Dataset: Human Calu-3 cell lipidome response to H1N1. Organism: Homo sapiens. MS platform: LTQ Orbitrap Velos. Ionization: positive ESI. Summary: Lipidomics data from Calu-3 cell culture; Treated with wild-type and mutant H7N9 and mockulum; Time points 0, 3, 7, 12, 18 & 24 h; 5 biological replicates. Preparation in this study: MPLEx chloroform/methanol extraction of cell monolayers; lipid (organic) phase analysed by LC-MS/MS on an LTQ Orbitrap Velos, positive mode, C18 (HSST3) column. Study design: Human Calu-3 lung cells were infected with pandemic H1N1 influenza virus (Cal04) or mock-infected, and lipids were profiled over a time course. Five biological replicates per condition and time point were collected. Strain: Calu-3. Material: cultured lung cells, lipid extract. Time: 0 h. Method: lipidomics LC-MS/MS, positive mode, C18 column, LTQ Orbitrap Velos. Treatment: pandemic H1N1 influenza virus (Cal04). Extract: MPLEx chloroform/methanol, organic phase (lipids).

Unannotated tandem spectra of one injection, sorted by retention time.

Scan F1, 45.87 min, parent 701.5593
701.5531 (1000), 184.0986 (118), 666.8012 (71), 603.5974 (68), 693.6005 (68), 690.9754 (62), 683.8206 (58), 431.4478 (56), 571.7990 (49), 457.5169 (44), 633.3119 (44), 660.1947 (38), 668.9246 (29), 578.5012 (28), 613.8353 (24), 414.2976 (22), 322.0730 (22), 491.4749 (21)

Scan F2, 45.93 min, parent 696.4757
648.4138 (1000), 599.6407 (292), 652.7673 (271), 690.9733 (142), 679.3339 (140), 250.2858 (136), 678.3851 (129), 572.3652 (86), 341.1840 (86), 200.1133 (76), 531.9511 (74), 213.0934 (74), 372.8135 (72), 693.2537 (64), 400.9705 (57), 371.3005 (55), 662.2364 (53), 636.0713 (52)

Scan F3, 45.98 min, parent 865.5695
847.6691 (1000), 834.5919 (531), 822.6127 (470), 848.6105 (440), 726.6506 (216), 622.7512 (215), 856.4091 (195), 805.6145 (187), 793.5070 (180), 362.2614 (169), 269.1725 (165), 802.7518 (144), 667.5510 (144), 609.3306 (133), 556.7128 (129), 486.2563 (128), 679.4614 (126), 788.6462 (124)

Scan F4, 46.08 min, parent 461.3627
289.0390 (1000), 303.1314 (887), 155.0629 (513), 141.0221 (467), 321.1507 (237), 307.1319 (232), 99.0942 (168), 85.0475 (107), 113.1163 (67), 148.9544 (58), 302.0202 (28), 83.1119 (22)

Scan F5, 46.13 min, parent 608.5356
552.2922 (1000), 591.3254 (388), 371.0923 (365), 462.4025 (362), 562.3887 (322), 431.1678 (319), 435.2646 (312), 457.2458 (301), 425.2176 (281), 476.3404 (204), 423.2492 (139), 565.4826 (132), 590.3406 (102), 592.5481 (97), 584.2551 (97), 243.0342 (95), 451.3669 (86), 351.0467 (80)

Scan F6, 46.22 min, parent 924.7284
664.4984 (1000), 907.6888 (147), 906.8313 (147), 850.4843 (129), 762.4465 (125), 302.9662 (115), 665.5059 (104), 568.5109 (88), 383.2685 (86), 771.7003 (82), 573.2430 (81), 867.6616 (73), 585.0089 (71), 864.8573 (66), 660.4099 (66), 868.5514 (58), 303.8477 (57), 256.2127 (44)

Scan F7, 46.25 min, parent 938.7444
603.6345 (1000), 920.6887 (602), 678.5012 (408), 922.7069 (369), 895.2209 (345), 921.8158 (262), 835.3845 (260), 677.5515 (250), 695.9272 (240), 855.2739 (240), 595.0202 (227), 656.3465 (201), 777.4978 (192), 682.3062 (188), 649.2703 (186), 776.5985 (159), 448.4324 (156), 578.4260 (142)

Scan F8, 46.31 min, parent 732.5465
184.0788 (1000), 463.3430 (712), 587.4563 (650), 185.1017 (616), 466.7625 (250), 477.3455 (248), 645.0359 (237), 571.6824 (228), 476.5399 (202), 714.6511 (201), 724.8315 (166), 186.1524 (164), 718.7079 (151), 588.1706 (140), 339.3058 (136), 615.6877 (135), 560.0104 (125), 490.3911 (121)

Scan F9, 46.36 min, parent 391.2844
373.3974 (1000), 355.8538 (555), 375.1975 (347), 279.2056 (187), 374.3985 (183), 195.1234 (157), 285.2945 (148), 205.2479 (136), 332.1238 (124), 292.0807 (124), 349.9884 (113), 244.2634 (110), 305.2631 (108), 110.9707 (93), 205.8926 (74), 176.9980 (65), 166.9849 (42)

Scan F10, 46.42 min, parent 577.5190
577.5120 (1000), 265.2174 (196), 239.2540 (105), 321.2645 (86), 247.1712 (51), 503.5912 (44), 135.0581 (18), 151.0458 (16), 137.1724 (15), 221.2263 (14), 149.0519 (12), 165.1566 (11), 266.3342 (10), 559.5007 (9), 123.0617 (9), 240.2076 (8), 303.2695 (8), 121.1433 (8)

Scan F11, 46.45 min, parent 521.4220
265.2713 (1000), 264.2681 (859), 283.2818 (146), 252.2675 (137), 282.2788 (123), 253.2722 (100), 95.0858 (44), 109.1009 (42), 355.2853 (22), 405.3585 (22), 94.9316 (20)

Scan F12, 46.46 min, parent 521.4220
503.5158 (1000), 265.2525 (582), 264.2214 (427), 377.3748 (312), 349.1690 (123), 502.5037 (109), 491.5071 (108), 504.6672 (99), 283.2230 (81), 293.2700 (58), 378.2680 (47), 259.1687 (39), 261.1758 (39), 355.4402 (38), 413.3514 (37), 291.1781 (32), 257.2527 (31), 464.1964 (30)

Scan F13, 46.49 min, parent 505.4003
487.2954 (1000), 488.2511 (680), 447.4693 (589), 497.9229 (292), 469.5121 (261), 448.4226 (210), 443.1841 (154), 282.9567 (154), 387.3137 (150), 203.2570 (120), 263.0158 (117), 322.7071 (109), 420.4526 (96), 141.0856 (88), 151.0649 (71), 252.0300 (71), 421.4935 (69), 351.1866 (63)

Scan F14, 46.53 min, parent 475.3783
321.1427 (1000), 307.1512 (837), 339.4001 (794), 335.3028 (518), 303.0722 (492), 289.1221 (470), 155.0562 (425), 141.0177 (274), 457.4335 (250), 99.0430 (178), 458.2110 (150), 113.1284 (139), 340.1998 (106), 419.2625 (106), 167.1060 (91), 317.2009 (70), 415.2469 (70), 465.8512 (66)

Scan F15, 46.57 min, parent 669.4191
613.4102 (1000), 611.5200 (357), 651.6797 (339), 413.9261 (124), 557.1891 (103), 311.2862 (99), 488.5337 (89), 463.0986 (76), 609.4495 (70), 313.3145 (66), 483.9554 (61), 623.3907 (61), 251.1864 (60), 650.4156 (51), 363.2874 (48), 339.3621 (43), 639.6497 (42), 501.5856 (42)

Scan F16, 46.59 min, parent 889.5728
629.5452 (1000), 627.5942 (296), 628.5793 (293), 871.5875 (103), 889.5747 (70), 341.3997 (58), 343.3103 (52), 342.4063 (52), 630.2225 (47), 344.2242 (38), 345.3102 (29), 831.4900 (27), 881.1749 (22)

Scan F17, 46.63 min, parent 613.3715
501.2459 (1000), 500.2431 (484), 557.3082 (276), 445.1836 (101), 444.1804 (77), 556.3063 (57), 499.2404 (56), 613.3720 (25)

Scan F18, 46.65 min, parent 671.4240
653.4443 (1000), 612.5089 (853), 613.4430 (519), 654.3797 (491), 498.4497 (266), 414.2906 (210), 571.6310 (182), 599.1865 (179), 610.1472 (177), 585.3628 (173), 663.8187 (172), 415.1854 (165), 509.9131 (163), 636.5300 (161), 305.1029 (158), 509.2815 (156), 587.5134 (156), 652.5676 (153)

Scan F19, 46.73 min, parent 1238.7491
1200.7360 (1000), 1220.8273 (737), 1085.1187 (530), 1126.7614 (499), 1229.9524 (375), 1122.9231 (362), 573.2662 (307), 831.4100 (228), 967.8092 (222), 1057.3787 (179), 1202.8356 (168), 790.2922 (158), 686.8589 (148), 785.7588 (142), 905.2211 (132), 799.1501 (94), 925.9050 (77)

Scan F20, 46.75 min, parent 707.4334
184.0731 (1000), 97.0761 (623), 185.0767 (232), 186.0775 (118), 499.2220 (29)

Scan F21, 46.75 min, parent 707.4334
183.9730 (1000), 689.6797 (323), 186.0264 (269), 185.0098 (181), 690.5211 (130), 595.3405 (102), 657.3744 (86), 469.3105 (81), 560.4220 (72), 691.5453 (66), 208.7971 (59), 648.7659 (58), 649.3872 (58), 590.9109 (57), 451.1522 (56), 255.0299 (49), 358.1867 (46), 580.6221 (46)

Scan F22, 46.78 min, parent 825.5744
545.5688 (1000), 808.4056 (756), 512.2029 (645), 578.8374 (563), 490.4124 (538), 559.2023 (456), 184.0425 (440), 459.4408 (379), 743.8962 (316), 593.9236 (215), 674.3982 (159), 217.1221 (145)

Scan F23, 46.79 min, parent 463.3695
149.0233 (1000), 150.0265 (706), 151.0280 (313), 136.9743 (87), 95.0857 (76), 399.4869 (60), 370.0727 (57), 92.8569 (55), 240.0199 (53), 380.3627 (52), 240.9337 (51)

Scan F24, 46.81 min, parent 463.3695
291.2034 (1000), 290.1880 (862), 305.1333 (794), 304.2025 (688), 289.2466 (568), 141.1006 (539), 142.0739 (429), 156.1482 (397), 155.1993 (359), 303.2368 (328), 445.3771 (306), 99.1116 (252), 446.4009 (141), 149.0594 (130), 309.0440 (129), 308.3090 (122), 321.3729 (112), 323.3086 (105)

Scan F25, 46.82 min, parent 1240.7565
949.4827 (1000), 1179.4767 (382), 941.7910 (366), 1183.0265 (321), 868.3694 (274), 367.2242 (251), 1222.9452 (243), 1121.3175 (214), 848.7146 (204), 1148.9935 (202), 1199.4050 (197), 951.8051 (152), 627.4885 (151), 885.7391 (139), 1222.0729 (139), 1163.1465 (134), 1205.7874 (115), 534.1973 (114)

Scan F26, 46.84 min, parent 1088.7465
1080.1941 (1000), 1070.8145 (701), 625.4349 (609), 830.2117 (531), 384.3791 (527), 1084.4110 (436), 1016.8867 (430), 1055.9291 (357), 1043.1635 (346), 1071.5624 (256), 1053.5865 (215), 429.3340 (176), 950.2657 (146), 316.9637 (142), 667.6782 (116), 615.4043 (113), 522.7308 (91)

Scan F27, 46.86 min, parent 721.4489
184.0776 (1000), 536.6865 (165), 705.5493 (120), 185.0590 (104), 704.6605 (90), 703.6790 (77), 554.2386 (43), 685.7067 (40), 628.3640 (39), 438.4584 (38), 699.7582 (36), 686.4232 (35), 700.4583 (32), 360.2671 (30), 691.4730 (29), 520.4196 (28), 442.4680 (28), 507.4571 (23)

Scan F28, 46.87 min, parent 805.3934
184.0729 (1000), 195.0356 (246), 185.0769 (122), 116.9682 (86)

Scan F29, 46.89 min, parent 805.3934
747.6187 (1000), 746.5125 (753), 786.5540 (738), 617.2548 (660), 799.5598 (610), 802.2852 (484), 733.4005 (304), 502.3188 (285), 341.6537 (265), 622.5830 (224), 494.9592 (199), 420.9202 (195), 285.2613 (179), 184.1284 (128), 712.1722 (116), 743.5293 (109), 647.3175 (95), 525.8136 (93)

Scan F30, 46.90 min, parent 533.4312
515.6281 (1000), 308.1310 (536), 379.0801 (496), 473.8571 (396), 307.3458 (329), 425.0858 (208), 335.3183 (201), 259.1695 (192), 416.1060 (180), 397.3766 (173), 292.1874 (111)

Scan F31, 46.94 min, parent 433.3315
98.9843 (1000), 210.9498 (310), 208.9530 (221), 149.0230 (87), 320.9187 (58), 212.9473 (51), 322.9157 (46)

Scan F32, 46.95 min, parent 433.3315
321.0125 (1000), 322.8969 (848), 415.3329 (363), 211.0378 (238), 377.2645 (191), 208.9439 (177), 318.8521 (165), 273.2077 (156), 212.8997 (115), 163.1555 (99), 207.2494 (84), 405.4613 (81), 343.9962 (77), 225.1501 (75), 397.4557 (62), 277.2530 (46), 125.0049 (45)

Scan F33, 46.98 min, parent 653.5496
653.5457 (1000), 367.2939 (795), 369.2686 (341), 341.2537 (275), 387.1864 (200), 313.2565 (90), 269.1980 (65), 295.2105 (56), 185.0839 (55), 213.0674 (54), 267.2310 (52), 199.0566 (51), 201.0757 (49), 169.1753 (48), 145.0422 (44), 597.2957 (41), 447.1589 (40), 227.0864 (40)

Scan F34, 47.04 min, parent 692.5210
184.0878 (1000), 505.3874 (386), 674.0692 (297), 661.6489 (219), 675.5191 (204), 437.7849 (202), 565.6098 (185), 633.4638 (185), 505.9919 (183), 555.4315 (141), 408.1613 (120), 249.0650 (117), 504.5493 (96), 185.1469 (67), 521.8867 (49), 426.4296 (48), 532.3163 (47), 452.7320 (45)

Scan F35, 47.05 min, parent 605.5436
265.1879 (1000), 321.3821 (413), 267.2266 (404), 531.6232 (347), 549.4664 (344), 264.2296 (326), 320.2583 (269), 263.2568 (261), 268.2748 (226), 149.1703 (200), 151.1596 (192), 319.2942 (174), 530.7019 (172), 245.2818 (153), 247.2175 (153), 137.1622 (132), 135.0690 (122), 248.2458 (112)

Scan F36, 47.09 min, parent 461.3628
289.0931 (1000), 303.0829 (918), 141.0769 (462), 155.0986 (442), 307.1973 (185), 321.2556 (154), 149.0070 (129), 99.1140 (125), 85.0963 (97), 113.1098 (53), 289.6939 (24)

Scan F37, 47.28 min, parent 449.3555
291.2286 (1000), 290.1566 (945), 431.4105 (756), 141.1401 (592), 142.1193 (393), 289.1679 (317), 309.2737 (310), 308.2004 (275), 307.3167 (212), 393.1400 (170), 99.1315 (165), 143.1228 (144), 368.3920 (116), 288.1644 (83), 389.2280 (81), 432.2622 (74), 149.0742 (71), 391.3560 (70)

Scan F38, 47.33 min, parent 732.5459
184.0408 (1000), 185.1247 (231), 700.3419 (187), 688.7074 (131), 601.4988 (130), 676.5518 (129), 549.2350 (106), 375.2049 (101), 608.4963 (97), 402.3941 (92), 453.4557 (92), 419.4627 (90), 713.6439 (87), 597.2186 (80), 490.5532 (78), 630.0905 (78), 478.2754 (71), 547.3030 (71)

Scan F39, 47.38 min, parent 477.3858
459.4063 (1000), 460.2466 (721), 304.3461 (454), 309.2301 (363), 308.1681 (337), 290.2461 (336), 305.1938 (317), 337.2746 (286), 336.2159 (285), 154.9453 (261), 323.2125 (255), 156.1260 (247), 303.2219 (246), 141.1427 (234), 417.4870 (210), 351.2483 (203), 291.1947 (200), 142.1417 (199)

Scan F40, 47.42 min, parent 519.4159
501.3259 (1000), 459.3776 (716), 461.3529 (427), 502.2742 (336), 503.3892 (293), 460.3766 (227), 475.3028 (187), 337.2775 (185), 379.3968 (185), 248.1838 (164), 511.5806 (144), 510.0942 (137), 487.5255 (126), 491.8356 (115), 313.1966 (113), 253.0210 (103), 237.2478 (101), 402.9702 (101)

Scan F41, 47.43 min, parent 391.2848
372.9593 (1000), 261.2350 (707), 148.9275 (625), 279.1177 (516), 348.3188 (448), 251.1256 (383), 373.6603 (370), 299.3539 (350), 195.2032 (158), 271.1999 (143), 194.2051 (134), 275.1320 (128), 197.2398 (126), 332.1117 (120), 374.3596 (111), 355.2962 (103), 293.2380 (87), 265.1889 (65)

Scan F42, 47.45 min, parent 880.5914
793.5056 (1000), 821.7045 (163), 820.6747 (48), 862.6747 (38), 502.3585 (30), 803.3335 (24), 794.6075 (23), 184.0603 (22), 695.6246 (22)

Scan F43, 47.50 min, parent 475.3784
303.1098 (1000), 289.1531 (889), 307.1455 (857), 141.0923 (804), 321.2158 (584), 335.2310 (555), 317.1327 (437), 99.1013 (426), 169.1153 (379), 113.0851 (233), 85.1096 (200), 149.0409 (112), 167.0116 (82), 301.9787 (51), 457.3704 (44), 127.1043 (31), 308.1411 (26)

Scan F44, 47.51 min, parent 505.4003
487.4539 (1000), 488.2811 (593), 265.1686 (216), 459.4779 (139), 489.9203 (139), 263.2390 (134), 445.3090 (130), 431.1747 (124), 137.0426 (112), 166.9464 (106), 443.2936 (105), 446.9065 (101), 283.2460 (92), 469.4633 (81), 451.3463 (78), 484.1047 (77), 448.1780 (77), 461.2314 (71)

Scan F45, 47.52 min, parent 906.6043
286.9899 (1000), 184.0728 (389), 256.9823 (57), 506.7988 (52), 803.0293 (52), 720.4636 (51), 169.8429 (44), 204.1410 (44), 452.8595 (44), 305.0003 (44), 443.9289 (41), 371.7282 (38)

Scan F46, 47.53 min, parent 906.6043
286.9664 (1000), 888.5750 (596), 844.5323 (362), 847.6925 (222), 650.3572 (182), 429.1037 (180), 355.0584 (159), 628.4161 (146), 876.4497 (142), 819.7333 (127), 889.7411 (124), 723.3196 (112), 787.3705 (107), 651.3019 (107), 846.5554 (106), 599.7092 (92), 625.2697 (91), 643.6402 (88)

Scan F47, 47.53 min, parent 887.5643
283.0182 (1000), 284.0232 (359), 184.0730 (316), 725.5648 (288), 724.5601 (149), 285.0230 (132), 95.0853 (122), 341.3050 (99), 183.2187 (59), 109.0995 (58), 159.1760 (58), 667.3198 (58), 405.2376 (57), 351.8651 (57), 97.8642 (53), 589.1948 (53), 672.5386 (53), 124.9271 (45)

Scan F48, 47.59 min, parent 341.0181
341.0179 (1000), 324.9865 (341), 91.0576 (10), 326.9667 (7)

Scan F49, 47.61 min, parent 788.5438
603.5876 (1000), 183.9933 (564), 788.5353 (516), 647.5268 (139), 770.7042 (139), 690.5790 (113), 729.6038 (59), 728.9236 (55), 745.5544 (45), 604.4152 (45), 771.6051 (34), 589.6382 (33), 184.9952 (30), 735.7046 (28), 600.7839 (28), 482.2780 (27), 609.4672 (25), 524.3118 (24)

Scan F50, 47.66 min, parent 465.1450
362.0263 (1000), 344.0156 (583), 361.0258 (419), 432.0868 (371), 343.0144 (285), 149.0447 (219), 360.0296 (209), 342.0171 (160), 151.0417 (99), 150.0433 (85), 341.0069 (49), 183.0698 (47), 224.0655 (45), 190.2258 (37), 429.4242 (32)

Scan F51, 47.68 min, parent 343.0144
343.0153 (1000), 326.9840 (788), 325.9871 (50), 91.0574 (19)

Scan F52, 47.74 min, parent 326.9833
326.9843 (1000), 311.9608 (9), 98.9842 (9), 310.9626 (7)

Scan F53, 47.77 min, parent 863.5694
846.8109 (1000), 779.6921 (711), 846.1215 (400), 679.6227 (387), 806.6244 (324), 805.6541 (221), 522.5929 (198), 303.3001 (135), 582.2959 (129), 604.6143 (119), 779.0667 (109), 847.7222 (101), 661.5094 (97), 606.5635 (86), 678.4890 (84), 829.6677 (79), 793.7051 (75), 804.3820 (74)

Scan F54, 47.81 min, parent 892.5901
874.5465 (1000), 875.6301 (654), 287.0416 (423), 707.7107 (393), 632.6586 (323), 385.1359 (319), 883.6974 (289), 848.8726 (281), 746.8245 (264), 833.7294 (251), 863.8281 (217), 805.5874 (215), 521.3301 (203), 882.1528 (185), 473.7041 (178), 804.7798 (175), 610.2849 (165), 748.7142 (163)

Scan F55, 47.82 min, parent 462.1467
360.0281 (1000), 342.0178 (748), 359.0277 (387), 430.0891 (367), 341.0166 (327), 149.0445 (324), 324.9766 (127), 446.1187 (112), 325.9894 (72), 445.1301 (64), 280.9107 (61), 429.0728 (60), 315.2234 (56), 174.7913 (46), 175.8759 (45), 116.8533 (45), 124.0145 (41)

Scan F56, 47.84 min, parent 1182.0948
1164.7133 (1000), 886.7258 (334), 1172.8390 (301), 948.4355 (259), 1151.4910 (221), 325.1357 (212), 1145.8248 (202), 1165.3549 (187), 953.8984 (148), 1128.9274 (145), 437.2131 (145), 1094.9427 (145), 1104.4797 (140), 938.7522 (117), 601.1077 (100), 1108.7563 (99), 1103.7917 (82), 1147.1571 (76)

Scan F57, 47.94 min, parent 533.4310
525.1505 (1000), 515.4939 (823), 516.2134 (523), 473.8882 (401), 415.9312 (359), 483.3898 (296), 488.5492 (239), 275.2107 (222), 312.2348 (218), 492.1818 (207), 206.2056 (203), 292.1438 (181), 314.2837 (179), 462.3833 (175), 517.1628 (172), 421.1609 (163), 497.4035 (158), 413.1880 (152)

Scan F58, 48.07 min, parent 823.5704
788.0201 (1000), 763.4785 (797), 779.4432 (755), 751.6812 (638), 734.6823 (477), 644.2766 (455), 806.5195 (416), 608.4752 (403), 800.0347 (400), 465.2761 (393), 681.3656 (385), 450.3844 (368), 639.6857 (349), 767.4673 (339), 222.8672 (316), 653.6624 (248), 355.2034 (209), 659.9713 (199)

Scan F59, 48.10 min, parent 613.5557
281.2656 (1000), 225.2463 (567), 373.4301 (532), 371.3815 (489), 557.3929 (368), 263.2301 (304), 595.7653 (286), 169.2153 (270), 297.3716 (198), 558.1628 (196), 369.3047 (169), 315.3698 (164), 141.1433 (149), 421.4064 (124), 175.0859 (109), 127.1003 (99), 173.1303 (97), 271.2196 (94)

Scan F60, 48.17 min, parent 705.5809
183.9954 (1000), 184.9848 (278), 687.5875 (146), 185.9825 (95), 686.6232 (30), 705.5794 (20)
